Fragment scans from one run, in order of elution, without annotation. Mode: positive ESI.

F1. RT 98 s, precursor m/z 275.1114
(275.109,100)
(259.111,14)
(86.100,13)
(273.148,11)
(273.215,11)
(252.055,10)
(250.992,9)
(137.067,8)
(257.199,7)
(249.046,6)

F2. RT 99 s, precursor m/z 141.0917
(123.076,100)
(95.085,78)
(113.095,61)
(114.096,56)
(99.072,51)
(97.057,47)

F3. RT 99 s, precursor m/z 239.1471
(163.070,100)
(89.060,80)
(80.949,43)
(133.083,40)
(181.086,35)
(195.120,29)
(168.950,28)
(123.072,28)
(179.107,28)
(177.106,27)
(206.120,25)
(233.073,23)
(183.141,16)
(117.082,9)
(195.143,9)

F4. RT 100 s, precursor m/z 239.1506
(133.087,100)
(163.076,51)
(89.055,46)
(83.889,39)
(167.028,35)
(221.034,35)
(117.094,32)
(163.047,29)
(164.072,24)
(177.113,24)
(107.073,23)
(90.063,20)
(84.091,16)
(167.145,9)
(163.817,8)

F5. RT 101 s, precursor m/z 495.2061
(337.101,100)
(338.108,51)
(251.134,16)
(183.030,14)
(300.093,14)
(230.030,11)
(326.171,9)
(366.111,9)
(215.065,9)
(217.020,8)
(283.114,7)
(449.081,7)
(341.239,6)
(333.182,5)
(325.962,5)

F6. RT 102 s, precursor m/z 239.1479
(133.087,100)
(163.074,92)
(234.061,45)
(177.106,42)
(151.100,39)
(222.120,36)
(133.066,34)
(105.027,31)
(221.075,27)
(134.091,25)
(89.055,19)
(141.057,8)

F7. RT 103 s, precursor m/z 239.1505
(239.152,100)
(133.088,97)
(89.059,52)
(164.078,45)
(163.077,39)
(177.124,36)
(92.082,35)
(83.076,32)
(95.080,28)
(89.045,27)
(163.023,26)
(125.096,22)
(151.090,20)
(203.063,16)
(163.004,16)

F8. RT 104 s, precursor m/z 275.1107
(275.112,100)
(230.171,11)
(162.062,9)
(273.213,8)
(180.172,8)
(259.120,7)
(228.196,7)
(247.006,5)
(230.902,2)

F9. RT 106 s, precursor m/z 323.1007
(277.094,100)
(239.062,24)
(277.057,21)
(92.091,20)
(155.068,19)
(321.163,19)
(250.033,16)
(195.046,15)
(273.137,13)
(122.108,12)
(278.086,10)
(280.031,6)
(278.052,6)

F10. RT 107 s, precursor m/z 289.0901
(252.198,100)
(116.100,82)
(230.220,68)
(270.215,65)
(171.114,64)
(179.993,64)
(241.065,62)
(231.090,59)
(235.063,55)
(253.139,36)
(245.093,18)

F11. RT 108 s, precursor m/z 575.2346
(365.140,100)
(337.100,51)
(261.106,33)
(366.140,24)
(338.062,21)
(338.110,20)
(259.080,15)
(337.034,14)
(262.107,11)
(573.326,9)
(261.041,8)
(267.163,8)
(529.332,8)
(224.983,7)
(339.101,7)
(367.147,7)
(339.202,6)
(531.266,6)
(434.138,6)
(297.141,5)
(340.230,5)
(160.961,5)

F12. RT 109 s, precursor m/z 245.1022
(245.099,100)
(203.037,8)
(156.079,8)
(167.177,8)
(145.122,6)
(227.169,6)
(93.062,6)
(227.099,6)
(195.062,5)
(211.142,5)
(208.078,5)
(159.151,5)
(145.136,4)
(237.088,4)
(228.781,3)
(230.906,2)
(230.184,2)

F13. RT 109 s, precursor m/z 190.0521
(190.050,100)
(162.056,44)
(173.064,15)
(129.058,12)
(171.094,11)
(133.074,6)
(85.029,4)

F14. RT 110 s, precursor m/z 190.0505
(190.047,100)
(162.057,79)
(163.063,18)
(162.009,18)
(170.942,6)

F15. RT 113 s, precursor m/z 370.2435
(370.239,100)
(237.067,18)
(114.090,14)
(257.023,14)
(301.155,14)
(368.231,13)
(201.114,12)
(338.193,10)
(347.839,9)
(341.213,9)
(324.194,5)

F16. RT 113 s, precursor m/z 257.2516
(239.158,100)
(137.041,58)
(116.077,57)
(186.052,52)
(164.089,50)
(237.103,50)
(222.091,45)
(221.075,44)
(257.251,43)
(233.054,42)
(150.140,41)
(139.111,40)
(199.149,34)
(98.988,32)
(235.092,32)
(239.132,31)
(106.042,31)
(217.041,30)
(218.047,29)
(239.230,29)
(195.099,26)
(242.138,26)

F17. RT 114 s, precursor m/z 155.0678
(109.104,100)
(109.070,29)
(108.057,25)
(138.094,20)

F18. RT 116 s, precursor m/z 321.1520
(321.156,100)
(303.142,37)
(211.065,7)
(189.044,6)
(291.074,5)
(303.034,5)
(261.091,5)
(301.221,4)
(275.010,4)
(304.143,4)
(171.106,3)
(315.101,3)
(303.080,3)
(319.203,3)
(319.159,3)
(287.059,3)

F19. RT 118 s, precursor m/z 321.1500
(321.153,100)
(303.139,47)
(304.142,19)
(304.115,7)
(268.910,4)
(284.077,3)
(305.151,3)
(286.127,3)
(302.938,3)
(319.222,3)
(230.066,3)
(303.073,2)
(198.114,2)
(253.143,2)
(271.152,2)

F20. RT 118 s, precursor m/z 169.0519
(169.051,100)
(109.028,32)
(141.053,20)
(107.062,18)
(109.099,14)
(125.056,11)
(106.984,10)
(111.035,10)
(151.063,5)

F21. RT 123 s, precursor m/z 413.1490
(349.185,100)
(233.069,58)
(225.077,50)
(411.017,48)
(283.032,46)
(330.109,45)
(215.172,44)
(220.914,44)
(211.102,42)
(267.067,40)
(295.135,40)
(377.192,40)
(176.112,37)
(250.935,37)
(349.049,34)
(179.069,33)
(334.990,33)
(387.051,33)
(411.251,33)
(171.143,30)
(221.152,29)
(192.088,28)

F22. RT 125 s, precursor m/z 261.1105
(259.203,100)
(227.097,66)
(243.118,48)
(110.050,47)
(175.097,45)
(130.033,42)
(244.154,40)
(234.009,31)
(86.096,31)
(242.148,31)
(241.980,30)
(242.112,30)
(105.032,26)
(156.091,25)
(245.083,24)
(258.919,18)
(235.053,17)
(259.061,17)
(200.801,13)

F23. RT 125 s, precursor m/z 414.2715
(414.275,100)
(176.129,28)
(220.135,11)
(114.096,11)
(241.058,10)
(393.026,9)
(197.065,9)
(373.357,7)
(253.044,7)
(308.201,7)
(240.088,7)
(353.099,7)
(278.145,6)
(343.056,6)
(158.122,6)
(349.156,6)
(86.098,6)
(412.083,6)
(327.002,6)
(260.103,5)
(78.981,5)
(133.081,5)

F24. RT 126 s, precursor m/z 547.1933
(337.107,100)
(338.110,22)
(303.086,17)
(233.083,14)
(233.060,11)
(337.015,7)
(365.109,6)
(365.142,6)
(237.106,6)
(189.023,5)
(170.050,5)
(200.150,5)
(435.113,5)
(264.151,5)
(335.109,5)
(171.140,5)
(216.016,5)
(262.169,4)
(303.052,4)
(165.021,4)
(246.990,4)
(332.108,4)

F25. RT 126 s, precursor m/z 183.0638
(183.060,100)
(96.044,14)
(109.105,13)
(148.980,12)
(142.088,12)
(147.080,11)
(105.058,11)
(159.971,8)
(99.040,8)
(117.058,5)
(165.072,5)

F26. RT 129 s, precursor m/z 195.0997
(195.099,100)
(98.064,16)
(153.084,13)
(146.961,9)

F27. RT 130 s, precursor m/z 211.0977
(149.063,100)
(105.033,43)
(193.054,19)
(154.055,18)
(175.018,18)
(95.061,14)
(105.012,14)
(149.027,11)
(193.130,9)
(150.067,8)
(164.203,5)
(193.154,5)

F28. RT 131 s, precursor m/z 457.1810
(457.179,100)
(393.209,51)
(394.215,9)
(375.212,4)
(393.133,4)
(185.080,3)
(222.970,2)

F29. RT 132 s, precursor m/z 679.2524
(365.134,100)
(337.103,60)
(366.143,21)
(338.109,10)
(367.147,7)

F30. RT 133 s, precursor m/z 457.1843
(457.180,100)
(393.212,85)
(394.222,20)
(264.180,14)
(190.096,11)
(176.127,10)
(359.126,10)
(262.100,9)
(195.108,9)
(261.117,8)
(375.188,8)
(171.041,8)
(220.173,7)
(455.168,7)
(437.201,7)
(261.105,7)
(337.095,7)
(395.221,7)
(329.221,7)
(455.216,7)
(275.184,6)
(175.079,6)

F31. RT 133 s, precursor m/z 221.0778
(221.082,100)
(205.111,10)
(169.085,9)
(157.090,8)
(186.132,8)
(136.112,7)
(206.109,7)
(203.142,6)
(111.040,4)

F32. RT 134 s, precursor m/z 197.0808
(197.077,100)
(125.057,29)
(179.068,29)
(151.032,25)
(181.086,24)
(152.081,11)
(123.117,11)
(151.009,11)
(110.039,11)
(179.035,10)
(105.033,9)
(149.023,7)
(182.063,7)
(163.078,7)
(95.048,5)
(109.056,5)
(180.074,4)
(140.118,3)

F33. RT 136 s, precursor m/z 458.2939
(458.297,100)
(241.101,31)
(230.097,15)
(265.125,15)
(393.207,15)
(149.052,13)
(175.074,13)
(264.172,13)
(307.190,13)
(220.142,13)
(302.896,13)
(177.092,12)
(234.086,12)
(293.099,12)
(209.084,11)
(361.059,11)
(114.091,10)
(211.129,10)
(203.017,10)
(145.047,10)
(136.989,9)
(217.098,9)

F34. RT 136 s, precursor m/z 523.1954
(337.103,100)
(338.103,24)
(209.078,11)
(339.117,8)
(334.101,7)
(235.053,5)
(114.094,5)
(451.121,5)
(389.091,5)
(307.080,4)
(107.068,4)
(337.010,4)
(244.913,4)

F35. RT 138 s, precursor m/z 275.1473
(275.149,100)
(273.198,21)
(204.054,17)
(181.097,16)
(229.184,16)
(130.126,15)
(173.106,14)
(180.109,14)
(259.062,14)
(93.975,13)
(257.100,12)
(238.089,12)
(249.063,11)
(210.152,11)
(213.203,11)
(273.168,11)
(177.140,11)
(238.107,10)
(196.149,10)
(216.131,10)
(239.134,10)
(196.178,10)

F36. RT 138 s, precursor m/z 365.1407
(363.165,100)
(365.143,99)
(305.154,12)
(363.078,4)
(306.148,4)
(174.991,4)
(254.174,4)

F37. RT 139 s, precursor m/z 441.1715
(441.174,100)
(233.078,34)
(327.200,25)
(204.073,13)
(239.055,13)
(268.087,12)
(241.017,12)
(290.051,12)
(185.042,11)
(255.081,11)
(118.085,11)
(220.158,11)
(223.103,11)
(397.232,10)
(206.146,10)
(279.072,10)
(407.157,10)
(297.226,9)
(281.130,9)
(321.175,9)
(439.257,8)
(201.040,8)

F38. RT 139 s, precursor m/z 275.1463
(275.145,100)
(125.101,37)
(184.123,30)
(155.035,29)
(228.127,27)
(241.107,26)
(199.998,26)
(238.183,26)
(214.104,25)
(117.068,24)
(230.949,23)
(197.128,22)
(107.055,22)
(228.156,20)
(226.083,19)
(273.186,19)
(213.090,19)
(273.086,19)
(273.204,18)
(238.124,15)
(256.129,15)
(191.134,13)

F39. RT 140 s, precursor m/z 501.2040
(437.234,100)
(437.172,18)
(438.241,12)
(243.152,10)
(220.157,9)
(176.129,8)
(190.154,8)
(352.217,7)
(190.134,7)
(317.156,6)
(439.219,6)
(233.076,6)
(260.078,6)
(189.049,6)
(454.273,6)
(370.114,6)
(499.224,6)
(264.181,5)
(177.845,5)
(185.987,5)
(440.501,4)
(187.172,4)

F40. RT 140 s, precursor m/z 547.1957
(337.105,100)
(338.111,17)
(233.085,11)
(308.209,9)
(396.219,7)
(365.109,5)
(234.080,5)
(485.321,5)
(339.123,4)

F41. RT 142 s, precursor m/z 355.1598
(103.040,100)
(235.131,42)
(355.161,36)
(235.177,34)
(163.094,32)
(319.173,30)
(338.186,29)
(191.099,28)
(107.049,27)
(175.085,27)
(353.159,26)
(143.041,25)
(294.986,24)
(243.072,23)
(148.062,22)
(279.156,22)
(119.073,22)
(209.119,21)
(341.121,21)
(337.187,20)
(235.052,19)
(211.101,19)

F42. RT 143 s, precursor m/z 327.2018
(327.197,100)
(177.113,54)
(133.090,49)
(283.186,43)
(89.062,26)
(309.151,23)
(285.276,19)
(91.078,16)
(249.112,16)
(173.051,16)
(267.046,15)
(272.131,15)
(325.206,15)
(156.110,14)
(151.090,14)
(202.109,14)
(310.127,14)
(240.139,13)
(95.051,13)
(215.069,12)
(134.093,12)
(133.051,12)

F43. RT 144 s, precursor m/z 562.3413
(562.346,100)
(337.106,15)
(382.244,7)
(338.198,6)
(294.193,5)
(249.115,4)
(247.089,4)
(319.177,3)
(305.095,3)
(261.108,3)
(560.310,3)
(427.265,3)
(149.071,3)
(303.083,3)
(440.294,3)
(481.256,3)
(278.167,3)
(365.103,3)
(544.326,3)
(261.072,3)
(303.100,3)
(385.209,3)

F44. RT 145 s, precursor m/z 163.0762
(163.073,100)
(105.034,42)
(155.012,15)

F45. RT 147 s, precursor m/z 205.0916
(161.073,100)
(189.038,78)
(183.051,69)
(121.031,68)
(189.130,61)
(189.080,60)
(190.095,59)
(133.062,58)
(101.048,53)
(111.106,51)
(95.085,50)
(187.079,41)
(109.100,21)
(183.214,20)
(151.176,18)
(160.053,16)

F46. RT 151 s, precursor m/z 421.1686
(421.168,100)
(363.160,11)
(192.081,3)
(233.075,3)
(201.058,2)
(305.151,2)
(261.069,2)
(387.144,2)
(363.107,2)
(251.064,2)
(270.074,2)
(313.241,2)
(305.179,2)
(249.092,2)
(244.151,2)
(364.177,2)
(235.094,2)
(419.253,2)
(268.101,2)
(157.065,2)
(290.171,2)
(265.082,2)

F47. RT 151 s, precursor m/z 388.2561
(371.228,100)
(388.262,30)
(371.184,24)
(133.088,19)
(372.226,17)
(177.117,12)
(373.210,9)
(283.166,9)
(131.068,7)
(130.088,6)
(105.036,6)
(169.115,6)
(179.110,5)
(337.060,5)
(353.152,5)
(247.082,5)
(328.192,5)
(153.051,5)
(360.342,5)
(368.223,5)
(368.177,4)
(265.161,4)

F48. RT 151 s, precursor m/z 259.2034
(259.200,100)
(243.121,12)
(206.122,12)
(161.130,12)
(169.118,10)
(167.109,10)
(198.155,9)
(242.166,8)
(235.105,7)
(149.064,7)
(153.087,7)
(212.132,7)
(240.170,7)
(144.094,7)
(176.091,6)
(98.095,6)
(162.130,6)
(113.095,6)
(213.190,6)
(179.064,6)
(180.111,6)
(193.039,6)

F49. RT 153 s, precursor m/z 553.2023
(239.091,100)
(337.103,53)
(365.145,14)
(365.120,10)
(338.118,8)
(241.085,7)
(240.093,7)
(337.042,7)
(338.097,6)
(509.231,6)
(276.129,6)
(324.144,5)
(230.083,5)
(261.118,4)

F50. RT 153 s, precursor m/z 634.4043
(323.148,100)
(323.097,97)
(239.075,83)
(228.145,68)
(273.064,68)
(421.105,57)
(239.102,54)
(337.104,50)
(377.138,47)
(308.197,46)
(471.158,46)
(359.224,46)
(387.117,44)
(396.216,44)
(427.118,44)
(319.214,43)
(318.216,40)
(396.255,40)
(375.032,39)
(572.207,39)
(365.150,39)
(412.221,39)

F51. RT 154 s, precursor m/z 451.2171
(451.215,100)
(275.116,10)
(245.074,5)
(277.100,4)
(293.081,4)
(289.151,4)
(131.080,4)
(199.101,4)
(407.195,4)
(285.045,4)
(288.151,4)
(215.090,4)
(134.047,4)
(442.065,3)
(257.200,3)
(133.087,3)
(202.057,3)
(207.113,3)
(279.120,3)
(435.192,3)
(288.906,3)
(326.244,3)

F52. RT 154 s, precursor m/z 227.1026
(227.104,100)
(153.094,35)
(189.056,33)
(209.086,32)
(109.059,28)
(152.053,28)
(166.058,27)
(175.086,27)
(161.059,27)
(189.035,27)
(183.102,25)
(150.101,23)
(184.171,23)
(207.062,22)
(211.102,22)
(183.071,22)
(191.109,22)
(149.059,22)
(211.119,22)
(170.159,20)
(205.099,19)
(209.136,17)

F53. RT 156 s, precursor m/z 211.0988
(149.062,100)
(149.020,71)
(105.034,57)
(211.101,52)
(194.092,51)
(106.036,34)
(196.126,34)
(105.072,27)
(136.119,27)
(175.098,27)
(160.090,27)
(165.087,24)
(195.105,22)
(148.975,20)
(193.082,19)
(168.105,17)
(151.071,14)
(135.083,12)
(88.864,8)

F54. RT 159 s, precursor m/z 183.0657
(183.068,100)
(123.045,20)
(155.073,20)
(140.051,15)
(165.098,5)
(159.975,5)
(95.036,5)
(167.106,5)
(109.096,5)
(124.048,4)
(97.974,4)
(168.994,4)
(165.072,4)
(113.968,4)
(97.992,3)
(165.117,3)
(131.972,3)
(141.039,2)
(121.106,2)

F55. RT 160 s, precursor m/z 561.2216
(387.131,100)
(337.104,73)
(527.167,45)
(285.058,35)
(219.099,33)
(356.165,33)
(249.071,33)
(267.103,33)
(542.250,31)
(483.273,29)
(259.202,27)
(338.110,27)
(418.183,27)
(202.182,27)
(405.403,26)
(208.989,25)
(287.175,25)
(342.157,25)
(187.063,25)
(214.107,25)
(228.024,25)
(351.173,25)

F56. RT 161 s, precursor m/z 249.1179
(249.121,100)
(233.072,59)
(189.049,46)
(207.055,39)
(205.093,36)
(228.142,22)
(227.094,19)
(183.053,15)
(161.066,14)
(118.999,14)
(193.115,13)
(188.092,12)
(231.113,11)
(187.085,10)
(130.074,10)
(233.039,10)
(222.994,9)
(221.060,9)
(214.987,8)
(231.153,8)
(234.068,8)
(230.162,8)

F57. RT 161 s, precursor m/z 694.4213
(694.420,100)
(234.180,9)
(337.098,7)
(470.304,7)
(205.126,6)
(676.406,6)
(661.296,5)
(426.275,5)
(451.045,5)
(413.202,5)
(373.018,5)
(317.153,4)
(330.090,4)
(363.998,4)
(309.095,4)
(341.065,4)
(232.151,4)
(289.193,4)
(288.693,4)
(87.042,4)
(371.069,4)
(385.051,4)

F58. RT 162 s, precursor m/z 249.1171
(249.113,100)
(189.032,18)
(159.088,13)
(195.136,11)
(227.108,11)
(231.125,11)
(161.100,11)
(135.117,10)
(219.110,10)
(141.087,9)
(161.067,9)
(171.075,9)
(187.075,9)
(211.019,9)
(121.095,9)
(185.107,8)
(147.050,8)
(160.042,8)
(204.075,8)
(111.085,7)
(161.045,7)
(231.090,7)

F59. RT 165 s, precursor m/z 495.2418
(495.242,100)
(337.103,47)
(295.135,30)
(313.144,22)
(253.084,18)
(197.044,16)
(437.249,14)
(138.094,13)
(181.041,13)
(493.234,13)
(256.094,12)
(151.044,11)
(251.106,11)
(300.121,11)
(265.080,10)
(187.079,10)
(207.075,10)
(438.240,10)
(338.104,10)
(251.019,10)
(283.133,10)
(337.068,10)

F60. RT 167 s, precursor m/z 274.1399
(256.189,100)
(133.084,45)
(272.162,34)
(271.071,32)
(125.021,31)
(166.119,31)
(237.054,29)
(241.134,29)
(87.045,27)
(233.051,27)
(219.075,26)
(257.200,26)
(97.107,25)
(240.201,23)
(257.101,23)
(255.177,23)
(109.063,22)
(112.110,21)
(231.174,21)
(235.074,20)
(258.177,19)
(258.144,19)

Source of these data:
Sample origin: Homo sapiens
MS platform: maXis
Study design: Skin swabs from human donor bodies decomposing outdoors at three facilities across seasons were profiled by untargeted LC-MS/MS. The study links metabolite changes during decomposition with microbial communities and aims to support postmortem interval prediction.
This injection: method: reverse phase C18, positive ESI, maXis II; treatment: decomposition of donor body outdoors; extract: 80% methanol; clinical group: deceased; material: skin swab
Study: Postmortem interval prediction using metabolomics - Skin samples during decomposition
